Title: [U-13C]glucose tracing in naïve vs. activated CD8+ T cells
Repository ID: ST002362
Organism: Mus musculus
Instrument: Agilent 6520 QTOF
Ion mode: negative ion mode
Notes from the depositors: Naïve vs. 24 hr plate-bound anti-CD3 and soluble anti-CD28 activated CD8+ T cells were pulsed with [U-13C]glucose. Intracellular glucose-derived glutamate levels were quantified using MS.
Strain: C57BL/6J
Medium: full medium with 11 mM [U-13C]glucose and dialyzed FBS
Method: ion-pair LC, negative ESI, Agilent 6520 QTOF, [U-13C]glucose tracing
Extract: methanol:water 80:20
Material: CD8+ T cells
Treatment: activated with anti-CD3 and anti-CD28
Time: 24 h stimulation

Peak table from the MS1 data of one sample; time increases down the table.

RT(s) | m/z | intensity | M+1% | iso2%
375 | 1370.757 | 2.9e3 | - | -
375 | 658.891 | 2.3e3 | - | -
375 | 1167.297 | 2.3e3 | - | -
375 | 759.369 | 2.3e3 | - | -
375 | 895.845 | 1.8e3 | - | -
375 | 1405.755 | 1.4e3 | - | -
375 | 1439.244 | 1.3e3 | - | -
375 | 1201.111 | 1.3e3 | - | -
375 | 1155.460 | 1.2e3 | - | -
375 | 1399.738 | 1.5e3 | 65 | -
375 | 1031.822 | 1.7e3 | - | -
375 | 1506.732 | 1.6e3 | 50 | -
375 | 1094.794 | 1.5e3 | - | -
375 | 1190.758 | 1.3e3 | 53 | -
375 | 783.832 | 1.2e3 | - | -
376 | 862.855 | 2.0e3 | - | -
376 | 1371.262 | 1.5e3 | - | -
376 | 1174.783 | 1.3e3 | - | -
376 | 1433.731 | 1.2e3 | - | -
376 | 991.810 | 2.7e3 | - | -
376 | 890.331 | 1.2e3 | 52 | -
376 | 793.366 | 2.7e3 | 25 | -
376 | 1303.279 | 1.5e3 | - | -
376 | 1473.231 | 1.2e3 | 97 | -
377 | 1269.274 | 2.3e3 | - | -
377 | 992.322 | 1.3e3 | - | -
378 | 1033.988 | 4.8e3 | - | -
378 | 997.353 | 2.8e3 | - | -
379 | 890.354 | 1.3e3 | - | -
379 | 856.363 | 1.2e3 | - | -
379 | 522.977 | 1.2e3 | - | -
379 | 987.863 | 1.3e3 | - | -
379 | 715.911 | 1.8e3 | - | -
379 | 955.972 | 1.5e3 | - | -
379 | 967.004 | 3.3e3 | 23 | -
379 | 851.884 | 2.0e3 | - | -
379 | 1034.994 | 1.5e3 | - | -
380 | 783.897 | 1.8e3 | - | -
380 | 919.871 | 1.7e3 | - | -
380 | 647.925 | 1.6e3 | - | -
380 | 579.939 | 1.6e3 | - | -
380 | 443.963 | 1.3e3 | - | -
380 | 511.948 | 1.3e3 | - | -
380 | 794.981 | 3.9e3 | - | -
380 | 251.100 | 1.2e3 | - | -
380 | 862.970 | 3.7e3 | - | -
380 | 998.943 | 3.3e3 | 51 | -
380 | 1066.930 | 3.0e3 | - | -
380 | 387.071 | 2.2e3 | - | -
380 | 319.085 | 1.5e3 | - | -
381 | 114.056 | 4.6e3 | - | -
381 | 726.988 | 3.4e3 | - | -
381 | 658.993 | 3.2e3 | - | -
381 | 455.059 | 2.4e3 | - | -
381 | 1270.895 | 2.1e3 | - | -
381 | 456.004 | 1.6e3 | 40 | -
381 | 998.405 | 1.5e3 | - | -
381 | 932.979 | 1.2e3 | - | -
381 | 1133.863 | 4.5e3 | - | -
381 | 1134.915 | 2.4e3 | 49 | -
381 | 1032.403 | 1.5e3 | 65 | -
381 | 1474.850 | 1.2e3 | - | -
381 | 659.968 | 1.7e3 | - | -
381 | 523.988 | 1.3e3 | - | -
381 | 895.369 | 4.6e3 | - | -
381 | 1133.322 | 2.2e3 | - | -
381 | 591.968 | 1.4e3 | - | -
381 | 1541.774 | 1.2e3 | - | -
382 | 861.377 | 3.9e3 | 29 | -
382 | 963.360 | 3.3e3 | - | -
382 | 1031.347 | 3.0e3 | - | -
382 | 1405.785 | 2.1e3 | - | -
382 | 1269.295 | 1.8e3 | - | -
382 | 1337.274 | 1.6e3 | - | -
382 | 759.380 | 1.5e3 | - | -
382 | 1303.303 | 1.4e3 | - | -
382 | 894.844 | 4.9e3 | - | -
382 | 758.867 | 4.1e3 | - | -
382 | 1099.329 | 2.5e3 | - | -
382 | 250.965 | 2.2e3 | - | -
382 | 454.927 | 2.0e3 | - | -
382 | 962.833 | 4.1e3 | - | -
382 | 1200.786 | 3.3e3 | - | -
382 | 1030.820 | 3.2e3 | - | -
382 | 1268.774 | 2.8e3 | - | -
382 | 793.370 | 2.6e3 | - | -
382 | 1098.810 | 2.5e3 | - | -
382 | 1166.796 | 2.3e3 | 106 | -
382 | 1336.763 | 2.1e3 | - | -
382 | 658.896 | 2.0e3 | - | -
382 | 1234.788 | 1.8e3 | 93 | -
382 | 1404.747 | 1.3e3 | 86 | -
382 | 1302.770 | 1.3e3 | - | -
382 | 1370.761 | 1.2e3 | 119 | -
382 | 114.989 | 2.3e3 | - | -
382 | 1070.845 | 2.0e3 | 32 | -
382 | 1104.829 | 2.0e3 | 31 | -
382 | 1036.844 | 1.9e3 | - | -
382 | 726.878 | 1.9e3 | - | -
382 | 386.940 | 1.8e3 | - | -
382 | 1376.266 | 1.6e3 | 47 | -
382 | 1240.807 | 1.5e3 | - | -
382 | 1342.275 | 1.4e3 | 56 | -
382 | 1376.779 | 1.3e3 | - | -
383 | 1002.335 | 3.7e3 | 29 | -
383 | 1104.317 | 3.2e3 | 37 | -
383 | 1138.313 | 2.6e3 | 33 | -
383 | 1240.295 | 2.2e3 | - | -
383 | 1206.299 | 2.1e3 | 47 | -
383 | 934.854 | 2.0e3 | 65 | -
383 | 181.975 | 1.9e3 | - | -
383 | 968.856 | 1.8e3 | 74 | -
383 | 1274.288 | 1.8e3 | 82 | -
383 | 1308.280 | 1.8e3 | 80 | -
383 | 1172.808 | 1.4e3 | - | -
383 | 1410.270 | 1.2e3 | 87 | -
383 | 934.348 | 4.7e3 | 27 | -
383 | 900.355 | 4.7e3 | 21 | -
383 | 968.342 | 4.2e3 | 32 | -
383 | 832.366 | 3.8e3 | 28 | -
383 | 1036.330 | 3.6e3 | 32 | -
383 | 1070.326 | 3.1e3 | - | -
383 | 798.373 | 2.9e3 | 21 | -
383 | 590.903 | 2.5e3 | - | -
383 | 1172.308 | 2.3e3 | - | -
383 | 1483.761 | 2.2e3 | - | -
383 | 866.860 | 1.7e3 | 65 | -
383 | 794.864 | 1.6e3 | - | -
383 | 1178.321 | 1.5e3 | - | -
383 | 1410.257 | 1.4e3 | - | -
383 | 1348.292 | 1.2e3 | 145 | -
383 | 973.854 | 3.6e3 | 37 | -
383 | 1347.786 | 3.4e3 | 51 | 20
383 | 1415.774 | 2.7e3 | 43 | 19
383 | 1245.805 | 2.3e3 | 45 | -
383 | 1313.792 | 2.0e3 | 45 | -
383 | 1562.770 | 1.9e3 | 43 | -
383 | 1381.782 | 1.5e3 | 54 | -
383 | 1551.750 | 1.5e3 | 66 | -
383 | 1449.775 | 1.5e3 | 53 | -
383 | 1042.341 | 1.5e3 | 89 | -
383 | 1110.333 | 1.4e3 | 76 | -
383 | 1517.763 | 1.3e3 | - | -
383 | 832.869 | 1.3e3 | 86 | -
383 | 1279.796 | 4.2e3 | - | -
383 | 905.867 | 3.4e3 | - | -
383 | 1109.831 | 2.7e3 | 40 | -
383 | 1177.819 | 2.3e3 | - | -
383 | 1494.785 | 1.9e3 | 48 | -
383 | 974.355 | 1.8e3 | 73 | -
383 | 1008.348 | 1.8e3 | 158 | -
383 | 1076.348 | 1.4e3 | 181 | -
383 | 1144.326 | 1.4e3 | 37 | -
383 | 1070.828 | 1.4e3 | - | -
383 | 1042.354 | 1.3e3 | 102 | -
383 | 1387.293 | 1.3e3 | 56 | -
384 | 1041.843 | 3.0e3 | 43 | -
384 | 1115.340 | 2.2e3 | 41 | -
384 | 1183.328 | 1.9e3 | 50 | -
384 | 1217.322 | 1.9e3 | 42 | -
384 | 1251.310 | 1.8e3 | 52 | -
384 | 1353.294 | 1.4e3 | 53 | -
384 | 1076.336 | 1.3e3 | 190 | -
384 | 1324.818 | 1.3e3 | 58 | -
384 | 1421.285 | 1.2e3 | 67 | -
384 | 1115.842 | 1.2e3 | 76 | -
384 | 1212.318 | 1.2e3 | 159 | -
384 | 1149.835 | 1.2e3 | 71 | -
384 | 837.875 | 1.2e3 | 53 | -
384 | 1222.831 | 4.7e3 | 39 | 23
384 | 1290.820 | 3.5e3 | 40 | -
384 | 1358.806 | 3.3e3 | 39 | 21
384 | 1047.351 | 2.5e3 | 34 | -
384 | 1081.347 | 2.5e3 | 37 | -
384 | 1426.797 | 2.4e3 | 45 | 22
384 | 1149.334 | 2.0e3 | 41 | -
384 | 1285.308 | 1.7e3 | 38 | -
384 | 945.371 | 1.6e3 | - | -
384 | 940.360 | 1.6e3 | - | -
384 | 911.375 | 1.4e3 | - | -
384 | 1120.853 | 1.4e3 | 60 | -
384 | 1319.302 | 1.4e3 | 60 | -
384 | 1505.806 | 1.3e3 | 57 | -
384 | 1047.854 | 1.3e3 | 67 | -
384 | 1188.843 | 1.2e3 | 72 | -
384 | 1455.285 | 1.2e3 | - | -
384 | 1301.840 | 2.4e3 | 39 | -
384 | 1013.357 | 2.3e3 | 62 | -
384 | 979.364 | 2.1e3 | 41 | -
384 | 1369.827 | 2.0e3 | 45 | -
384 | 1437.815 | 1.6e3 | 66 | -
384 | 1052.866 | 1.5e3 | - | -
384 | 1256.829 | 1.4e3 | - | -
384 | 198.050 | 1.3e3 | - | -
384 | 1081.851 | 1.2e3 | 76 | -
384 | 1029.889 | 3.9e3 | - | -
384 | 1165.866 | 3.2e3 | - | -
384 | 1233.853 | 2.7e3 | 41 | 27
384 | 1126.361 | 1.2e3 | - | -
384 | 893.913 | 4.7e3 | 24 | -
384 | 757.937 | 4.5e3 | 21 | 22
384 | 961.901 | 4.3e3 | 23 | 24
384 | 1097.876 | 3.4e3 | 36 | 22
384 | 1108.896 | 1.6e3 | - | -
384 | 1244.875 | 1.3e3 | - | -
384 | 1380.846 | 1.2e3 | - | -
384 | 272.004 | 1.2e3 | - | -
385 | 689.952 | 4.4e3 | - | -
385 | 621.964 | 3.8e3 | - | -
385 | 553.976 | 3.5e3 | - | -
385 | 485.989 | 2.8e3 | - | -
385 | 1045.011 | 2.0e3 | 30 | -
385 | 904.935 | 1.9e3 | - | -
385 | 972.923 | 1.6e3 | - | -
385 | 836.950 | 1.3e3 | - | -
385 | 768.962 | 1.3e3 | - | -
385 | 1176.883 | 1.3e3 | - | -
385 | 700.974 | 1.3e3 | - | -
385 | 1194.349 | 1.2e3 | - | -
385 | 186.088 | 3.8e3 | - | -
385 | 418.001 | 2.0e3 | - | -
385 | 110.985 | 3.5e3 | - | -
385 | 181.970 | 2.7e3 | - | -
385 | 295.064 | 1.6e3 | - | -
385 | 268.941 | 1.4e3 | - | -
385 | 227.077 | 1.2e3 | - | -
385 | 178.972 | 2.0e3 | - | -
385 | 223.065 | 1.7e3 | - | -
386 | 385.934 | 2.8e3 | 35 | -
386 | 188.000 | 1.5e3 | - | -
386 | 102.956 | 4.3e3 | - | -
386 | 510.880 | 2.9e3 | - | -
386 | 578.870 | 2.8e3 | - | -
386 | 374.906 | 2.8e3 | - | -
386 | 646.857 | 2.5e3 | - | -
386 | 782.830 | 2.1e3 | 25 | 36
386 | 1064.809 | 1.7e3 | - | -
386 | 850.818 | 1.6e3 | - | -
386 | 104.954 | 1.4e3 | - | -
386 | 928.835 | 3.8e3 | - | -
386 | 306.918 | 3.7e3 | - | -
386 | 238.931 | 3.2e3 | - | -
386 | 442.893 | 2.7e3 | - | -
386 | 996.822 | 2.6e3 | 48 | -
386 | 714.844 | 2.4e3 | 18 | 42
386 | 1132.793 | 1.5e3 | 59 | -
386 | 512.877 | 1.2e3 | - | -
386 | 918.808 | 1.2e3 | - | -
387 | 956.781 | 4.2e3 | - | -
387 | 820.807 | 4.1e3 | - | -
387 | 888.795 | 4.0e3 | - | -
387 | 1024.771 | 3.1e3 | - | -
387 | 1092.760 | 1.9e3 | - | -
387 | 650.845 | 1.2e3 | - | -
387 | 826.780 | 2.3e3 | - | -
387 | 480.870 | 2.0e3 | - | -
387 | 582.856 | 1.4e3 | - | -
387 | 469.911 | 1.2e3 | - | -
388 | 690.799 | 3.3e3 | - | -
388 | 244.897 | 1.5e3 | - | -
388 | 295.011 | 1.2e3 | - | -
388 | 243.966 | 1.2e3 | - | -
388 | 136.983 | 2.4e3 | - | -
388 | 154.062 | 2.2e3 | - | -
388 | 230.077 | 2.1e3 | - | -
388 | 89.042 | 1.8e3 | - | -
388 | 154.972 | 1.6e3 | - | -
388 | 292.002 | 1.2e3 | - | -
388 | 501.933 | 1.2e3 | - | -
389 | 159.037 | 4.8e3 | - | -
389 | 110.045 | 1.9e3 | - | -
389 | 86.986 | 1.7e3 | - | -
389 | 91.047 | 1.4e3 | - | -
389 | 649.838 | 1.3e3 | - | -
389 | 88.041 | 1.3e3 | - | -
389 | 643.868 | 1.3e3 | - | -
389 | 359.991 | 1.3e3 | - | -
389 | 365.955 | 1.2e3 | - | -
389 | 575.879 | 1.2e3 | - | -
389 | 74.024 | 4.7e3 | - | -
389 | 227.025 | 4.0e3 | - | -
389 | 298.065 | 3.2e3 | - | -
389 | 136.051 | 3.2e3 | - | -
389 | 119.036 | 3.3e3 | - | -
389 | 276.130 | 1.8e3 | - | -
389 | 600.829 | 4.7e3 | - | -
390 | 668.820 | 3.3e3 | - | -
390 | 810.763 | 2.3e3 | - | -
390 | 832.742 | 1.6e3 | - | -
390 | 214.933 | 4.0e3 | - | -
390 | 742.772 | 3.9e3 | - | -
390 | 300.932 | 2.8e3 | - | -
390 | 884.711 | 2.3e3 | - | -
390 | 764.752 | 1.5e3 | - | -
390 | 906.689 | 1.3e3 | - | -
390 | 146.946 | 1.3e3 | - | -
390 | 748.737 | 3.6e3 | - | -
390 | 890.677 | 2.7e3 | - | -
390 | 186.938 | 1.9e3 | - | -
390 | 688.758 | 1.4e3 | - | -
390 | 617.790 | 1.4e3 | - | -
390 | 580.808 | 1.3e3 | - | -
390 | 654.769 | 1.3e3 | - | -
390 | 546.816 | 1.2e3 | - | -
391 | 874.664 | 2.4e3 | - | -
391 | 868.697 | 2.4e3 | - | -
391 | 590.789 | 1.2e3 | - | -
391 | 806.683 | 2.3e3 | - | -
391 | 754.703 | 1.8e3 | - | -
391 | 720.725 | 1.5e3 | - | -
391 | 583.794 | 1.4e3 | - | -
391 | 780.701 | 1.3e3 | - | -
391 | 260.892 | 1.3e3 | - | -
391 | 380.853 | 3.7e3 | - | -
391 | 288.887 | 2.5e3 | - | -
391 | 612.764 | 2.5e3 | - | -
391 | 541.792 | 2.1e3 | - | -
391 | 575.787 | 2.0e3 | - | -
391 | 496.808 | 2.0e3 | - | -
391 | 649.745 | 1.7e3 | - | -
391 | 462.812 | 1.6e3 | - | -
391 | 567.784 | 1.5e3 | - | -
391 | 590.779 | 1.4e3 | - | -
391 | 1032.624 | 1.3e3 | - | -
391 | 732.722 | 4.4e3 | - | -
391 | 511.802 | 2.5e3 | - | -
391 | 664.736 | 2.4e3 | - | -
391 | 582.774 | 2.3e3 | - | -
391 | 964.632 | 2.2e3 | - | -
391 | 852.679 | 2.1e3 | - | -
391 | 593.763 | 2.0e3 | - | -
391 | 451.822 | 2.0e3 | - | -
391 | 567.779 | 1.9e3 | - | -
391 | 154.928 | 1.8e3 | - | -
391 | 683.734 | 1.8e3 | - | -
391 | 568.795 | 1.8e3 | - | -
391 | 578.778 | 1.7e3 | - | -
391 | 724.714 | 1.6e3 | - | -
391 | 713.725 | 1.5e3 | - | -
392 | 948.630 | 2.2e3 | - | -
392 | 1068.580 | 1.8e3 | - | -
392 | 638.756 | 1.7e3 | - | -
392 | 440.832 | 1.5e3 | - | -
392 | 844.682 | 1.4e3 | - | -
392 | 955.973 | 4.4e3 | 21 | 37
392 | 800.707 | 4.1e3 | - | -
392 | 238.910 | 2.8e3 | - | -
392 | 489.819 | 2.8e3 | - | -
392 | 702.731 | 2.6e3 | - | -
392 | 1035.608 | 1.4e3 | - | -
392 | 915.648 | 1.3e3 | - | -
392 | 904.653 | 4.3e3 | - | -
392 | 926.636 | 3.6e3 | - | -
392 | 691.741 | 3.1e3 | - | -
392 | 942.650 | 2.8e3 | - | -
392 | 822.690 | 2.8e3 | - | -
392 | 833.682 | 2.0e3 | - | -
392 | 773.703 | 1.8e3 | - | -
392 | 664.815 | 1.7e3 | - | -
392 | 975.624 | 1.6e3 | - | -
392 | 893.657 | 1.6e3 | - | -
392 | 653.745 | 1.6e3 | - | -
392 | 609.779 | 4.7e3 | 14 | -
392 | 560.789 | 4.2e3 | - | -
392 | 631.761 | 3.2e3 | - | -
392 | 571.782 | 2.6e3 | - | -
392 | 751.722 | 2.6e3 | - | -
392 | 1024.615 | 2.5e3 | - | -
392 | 467.838 | 2.3e3 | - | -
392 | 593.847 | 2.0e3 | - | -
392 | 340.858 | 1.7e3 | - | -
392 | 604.836 | 1.7e3 | - | -
392 | 379.145 | 1.5e3 | - | -
392 | 615.826 | 1.5e3 | - | -
392 | 953.644 | 1.5e3 | - | -
393 | 778.724 | 4.1e3 | - | -
393 | 669.760 | 4.1e3 | - | -
393 | 729.737 | 3.8e3 | - | -
393 | 789.715 | 3.2e3 | - | -
393 | 1002.626 | 3.0e3 | - | -
393 | 811.699 | 2.5e3 | - | -
393 | 920.665 | 2.4e3 | - | -
393 | 871.677 | 2.4e3 | - | -
393 | 931.660 | 2.1e3 | 37 | -
393 | 1062.607 | 2.0e3 | - | -
393 | 1040.625 | 1.9e3 | - | -
393 | 1122.590 | 1.9e3 | - | -
393 | 991.636 | 1.8e3 | - | -
393 | 1013.619 | 1.7e3 | - | -
393 | 1111.595 | 1.6e3 | - | -
393 | 1133.581 | 1.5e3 | - | -
393 | 973.318 | 1.2e3 | - | -
393 | 707.756 | 4.9e3 | - | -
393 | 958.661 | 4.9e3 | - | -
393 | 980.647 | 4.0e3 | - | -
393 | 898.685 | 3.6e3 | - | -
393 | 849.696 | 3.2e3 | - | -
393 | 1018.640 | 2.6e3 | - | -
393 | 969.656 | 2.6e3 | - | -
393 | 909.674 | 2.5e3 | - | -
